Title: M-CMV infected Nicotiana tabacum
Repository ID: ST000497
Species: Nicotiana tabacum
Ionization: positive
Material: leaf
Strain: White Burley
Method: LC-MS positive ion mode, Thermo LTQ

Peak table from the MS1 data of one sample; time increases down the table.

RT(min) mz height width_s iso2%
0.69 490.2 1.5e4 2 -
0.69 290.3 1.3e4 2 -
0.69 334.8 4.9e4 2 16
0.69 151.1 4.0e4 9 -
0.69 89.0 3.2e4 6 -
0.69 332.1 2.3e4 2 -
0.69 195.1 2.1e4 4 -
0.69 355.4 1.6e4 3 -
0.69 349.4 9.7e3 2 -
0.69 428.2 8.8e3 2 -
0.70 265.1 5.0e4 1 -
0.70 114.0 4.4e4 1 -
0.70 141.1 3.5e4 2 -
0.70 97.0 1.5e4 3 -
0.70 258.2 1.4e4 2 -
0.70 334.2 1.3e4 4 -
0.70 350.2 1.3e4 3 -
0.70 252.2 9.8e3 2 -
0.70 328.0 9.5e3 2 -
0.71 166.1 4.8e4 2 -
0.71 249.2 2.0e4 4 -
0.71 325.1 1.9e4 2 -
0.71 220.1 1.9e4 3 -
0.71 167.1 4.0e4 16 -
0.71 256.2 2.3e4 2 -
0.71 305.2 9.6e3 4 -
0.72 129.1 4.9e4 2 -
0.72 100.0 4.0e4 2 -
0.72 246.2 2.9e4 2 -
0.72 222.2 2.4e4 5 -
0.73 127.1 3.1e4 7 -
0.73 146.1 3.0e4 3 -
0.73 165.1 2.5e4 3 -
0.73 143.1 2.0e4 27 -
0.73 358.4 1.9e4 2 -
0.73 395.2 1.1e4 5 -
0.73 247.2 1.0e4 3 -
0.73 360.1 4.9e4 3 6
0.73 203.1 4.4e4 5 -
0.73 132.1 4.0e4 2 -
